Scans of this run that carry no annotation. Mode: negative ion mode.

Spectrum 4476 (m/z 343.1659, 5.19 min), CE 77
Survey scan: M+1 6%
51.929 97
75.061 100
260.184 94
277.273 86
309.307 93

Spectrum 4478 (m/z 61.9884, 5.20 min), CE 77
45.994 6
61.988 100

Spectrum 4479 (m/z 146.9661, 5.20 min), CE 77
45.993 5
61.988 100

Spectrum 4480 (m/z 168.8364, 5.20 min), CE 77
72.010 9
145.063 6
152.063 21
168.836 100

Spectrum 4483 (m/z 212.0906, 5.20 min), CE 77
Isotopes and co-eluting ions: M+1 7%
61.989 35
82.483 8
130.088 100
183.587 8

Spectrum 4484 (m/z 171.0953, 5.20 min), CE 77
144.081 29
154.069 100
171.095 36

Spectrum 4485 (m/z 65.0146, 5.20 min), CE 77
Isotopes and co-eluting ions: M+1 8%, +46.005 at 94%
51.125 5
65.015 100

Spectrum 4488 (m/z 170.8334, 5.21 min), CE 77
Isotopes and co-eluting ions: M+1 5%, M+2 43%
43.999 5
63.025 5
99.995 6
154.070 12
170.833 100

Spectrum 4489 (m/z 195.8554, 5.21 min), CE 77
56.039 3
58.278 3
61.988 100
90.884 3

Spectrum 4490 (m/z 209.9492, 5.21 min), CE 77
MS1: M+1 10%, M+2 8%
61.988 100
71.291 3
94.470 3
188.424 3
209.949 17

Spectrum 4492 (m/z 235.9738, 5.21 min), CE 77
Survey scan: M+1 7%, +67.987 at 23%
59.014 100
155.754 12
178.450 12
192.117 22

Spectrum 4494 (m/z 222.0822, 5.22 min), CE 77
61.085 6
61.988 100
123.902 46
177.863 7

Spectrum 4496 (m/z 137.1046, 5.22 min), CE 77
46.002 1
90.096 1
137.105 100

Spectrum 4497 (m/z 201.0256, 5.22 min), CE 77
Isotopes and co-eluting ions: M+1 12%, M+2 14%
59.014 100
61.989 4
157.036 7
201.027 4

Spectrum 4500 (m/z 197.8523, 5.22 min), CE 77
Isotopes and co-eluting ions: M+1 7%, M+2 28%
45.994 6
53.865 3
61.988 100
107.174 4
130.408 4
195.504 3
197.851 3

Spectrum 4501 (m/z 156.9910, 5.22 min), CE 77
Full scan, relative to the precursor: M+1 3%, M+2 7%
59.014 100
73.896 9
80.073 9
106.083 9

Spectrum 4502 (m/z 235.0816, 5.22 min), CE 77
59.011 9
59.014 39
74.072 7
137.105 100

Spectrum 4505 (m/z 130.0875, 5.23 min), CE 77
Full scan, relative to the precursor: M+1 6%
84.082 1
130.088 100

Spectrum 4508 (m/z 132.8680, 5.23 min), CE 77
57.411 2
67.391 2
72.022 2
99.465 2
132.868 100

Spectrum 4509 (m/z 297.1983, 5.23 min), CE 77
55.967 4
137.105 100
163.969 4
184.000 4

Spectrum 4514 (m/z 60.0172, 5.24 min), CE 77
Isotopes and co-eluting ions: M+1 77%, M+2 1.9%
60.017 100

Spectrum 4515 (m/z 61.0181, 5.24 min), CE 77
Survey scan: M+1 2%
61.018 100

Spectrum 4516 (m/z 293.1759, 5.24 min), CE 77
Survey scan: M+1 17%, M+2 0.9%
71.014 7
192.117 8
193.160 5
220.147 46
221.155 100
236.105 58
236.134 4

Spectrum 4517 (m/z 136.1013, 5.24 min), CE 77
44.895 1
49.790 2
97.371 2
136.101 100

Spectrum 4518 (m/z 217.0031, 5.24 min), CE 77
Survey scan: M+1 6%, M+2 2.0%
59.014 100
174.993 24
217.003 6

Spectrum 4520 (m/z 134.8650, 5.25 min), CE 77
40.013 2
56.016 2
99.926 3
134.866 100

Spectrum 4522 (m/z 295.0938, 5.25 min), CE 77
131.078 14
137.105 100
171.877 14
203.952 12
204.804 13
295.092 27

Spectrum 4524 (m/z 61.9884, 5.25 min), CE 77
45.994 7
61.988 100

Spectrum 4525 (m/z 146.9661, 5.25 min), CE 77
45.994 4
61.988 100

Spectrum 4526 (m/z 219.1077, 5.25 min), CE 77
59.014 4
137.105 100

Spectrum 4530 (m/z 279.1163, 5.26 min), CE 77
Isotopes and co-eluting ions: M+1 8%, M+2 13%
59.014 18
95.873 9
137.105 100
142.104 7
237.106 9
279.116 22

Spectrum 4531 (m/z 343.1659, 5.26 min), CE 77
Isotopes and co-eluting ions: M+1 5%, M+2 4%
130.087 69
137.105 100
139.852 52
153.195 56
166.804 56
201.024 58

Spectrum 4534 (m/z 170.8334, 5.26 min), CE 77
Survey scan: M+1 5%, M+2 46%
50.682 6
71.388 5
147.561 5
154.069 12
170.834 100

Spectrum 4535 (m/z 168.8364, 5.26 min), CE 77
47.745 8
50.737 9
84.379 9
88.385 10
89.534 9
152.062 15
168.836 100

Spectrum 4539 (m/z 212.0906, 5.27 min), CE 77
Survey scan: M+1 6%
57.975 8
61.989 47
69.893 7
130.088 100

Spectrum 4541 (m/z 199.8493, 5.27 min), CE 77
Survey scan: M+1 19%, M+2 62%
61.988 100
64.069 4
140.706 4
153.740 4
172.534 4

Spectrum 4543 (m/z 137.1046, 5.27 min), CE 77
90.096 1
137.105 100

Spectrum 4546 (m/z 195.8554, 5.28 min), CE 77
61.988 100
93.826 4
99.763 3
109.497 3

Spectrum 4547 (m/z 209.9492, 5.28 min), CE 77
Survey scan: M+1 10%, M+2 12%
61.988 100
199.377 3
209.949 13

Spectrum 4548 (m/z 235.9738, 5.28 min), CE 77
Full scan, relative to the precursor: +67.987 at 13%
50.339 10
59.014 100
132.208 8
210.471 8
225.087 9

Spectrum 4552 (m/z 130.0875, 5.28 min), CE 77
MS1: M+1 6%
84.082 1
130.088 100

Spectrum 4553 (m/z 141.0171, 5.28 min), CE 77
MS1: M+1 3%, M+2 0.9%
59.014 100

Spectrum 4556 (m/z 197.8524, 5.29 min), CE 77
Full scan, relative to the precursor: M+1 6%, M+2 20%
45.994 4
61.988 100
152.083 4

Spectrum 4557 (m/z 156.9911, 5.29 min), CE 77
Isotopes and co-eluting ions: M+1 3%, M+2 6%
40.322 9
59.014 100
83.379 9
86.644 7
87.666 8
88.741 9
113.095 8

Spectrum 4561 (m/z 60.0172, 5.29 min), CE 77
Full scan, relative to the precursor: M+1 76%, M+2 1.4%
60.017 100

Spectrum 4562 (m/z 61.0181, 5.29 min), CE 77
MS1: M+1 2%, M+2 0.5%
61.018 100

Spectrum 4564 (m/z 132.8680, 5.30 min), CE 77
129.585 2
132.868 100

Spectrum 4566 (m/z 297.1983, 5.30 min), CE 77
72.235 10
80.828 8
137.105 100

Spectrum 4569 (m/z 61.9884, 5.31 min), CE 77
45.994 7
61.988 100

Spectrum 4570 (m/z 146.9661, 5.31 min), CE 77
45.994 4
61.988 100

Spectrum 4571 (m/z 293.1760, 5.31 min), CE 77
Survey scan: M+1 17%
71.014 4
82.073 3
192.115 4
220.147 58
221.155 100
236.078 7
236.106 57

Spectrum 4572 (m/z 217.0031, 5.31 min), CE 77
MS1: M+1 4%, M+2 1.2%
59.014 100
174.993 27
217.003 8

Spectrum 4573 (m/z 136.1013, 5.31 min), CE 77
50.454 3
136.101 100

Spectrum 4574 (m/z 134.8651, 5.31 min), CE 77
53.054 2
98.886 2
134.866 100

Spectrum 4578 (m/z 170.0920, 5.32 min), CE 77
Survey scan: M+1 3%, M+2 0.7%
72.009 40
97.075 6
109.076 4
153.066 100
170.092 67

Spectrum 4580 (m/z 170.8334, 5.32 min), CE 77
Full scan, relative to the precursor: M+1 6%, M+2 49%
58.753 5
80.561 5
95.195 5
154.069 6
170.833 100

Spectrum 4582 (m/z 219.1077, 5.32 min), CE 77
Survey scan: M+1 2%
59.014 7
84.069 3
137.105 100
153.191 3
157.915 3

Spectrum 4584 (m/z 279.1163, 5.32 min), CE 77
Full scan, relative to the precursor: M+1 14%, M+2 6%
51.447 13
64.092 11
73.186 11
80.463 11
81.625 12
87.216 11
128.817 11
137.105 100
279.118 15

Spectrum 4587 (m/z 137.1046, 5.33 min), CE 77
46.002 1
90.096 1
137.105 100

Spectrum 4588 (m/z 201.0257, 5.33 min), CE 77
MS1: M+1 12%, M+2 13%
59.014 100
61.989 3
157.036 5
201.026 4

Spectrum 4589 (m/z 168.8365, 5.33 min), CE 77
65.356 8
66.810 7
119.695 6
127.573 6
142.707 6
152.062 9
168.837 100

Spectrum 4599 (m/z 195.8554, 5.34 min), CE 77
45.994 4
61.988 100

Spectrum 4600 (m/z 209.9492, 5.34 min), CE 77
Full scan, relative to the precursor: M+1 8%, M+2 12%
61.988 100
85.054 3
104.964 3
118.875 3
209.950 17

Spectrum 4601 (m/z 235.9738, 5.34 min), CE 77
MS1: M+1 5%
59.014 100

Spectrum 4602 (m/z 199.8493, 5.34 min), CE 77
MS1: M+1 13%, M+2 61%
45.994 4
49.545 3
55.595 3
59.629 4
61.740 4
61.988 100

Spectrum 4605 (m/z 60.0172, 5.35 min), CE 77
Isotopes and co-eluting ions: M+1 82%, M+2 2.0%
60.017 100

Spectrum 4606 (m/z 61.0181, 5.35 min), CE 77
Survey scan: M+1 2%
61.018 100

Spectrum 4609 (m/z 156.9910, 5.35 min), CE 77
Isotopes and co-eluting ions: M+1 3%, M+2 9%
51.444 7
59.014 100
91.829 10
112.923 8
142.464 7
150.494 7

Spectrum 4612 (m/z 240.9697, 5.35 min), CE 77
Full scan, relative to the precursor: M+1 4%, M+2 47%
59.014 100
66.835 12
105.991 11
124.484 12

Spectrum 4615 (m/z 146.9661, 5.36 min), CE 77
45.994 4
61.988 100

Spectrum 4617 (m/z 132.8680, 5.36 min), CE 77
40.290 2
46.235 2
59.904 2
66.311 2
106.452 2
132.868 100

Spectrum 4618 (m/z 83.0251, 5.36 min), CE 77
41.015 39
83.025 100

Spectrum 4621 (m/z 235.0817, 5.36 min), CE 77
52.573 13
59.014 100
137.105 65
154.052 14

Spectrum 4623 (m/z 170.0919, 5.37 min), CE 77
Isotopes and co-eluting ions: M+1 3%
72.009 36
97.076 6
109.076 4
153.066 100
170.092 75

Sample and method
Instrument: Thermo Orbitrap Exploris 240
Sample: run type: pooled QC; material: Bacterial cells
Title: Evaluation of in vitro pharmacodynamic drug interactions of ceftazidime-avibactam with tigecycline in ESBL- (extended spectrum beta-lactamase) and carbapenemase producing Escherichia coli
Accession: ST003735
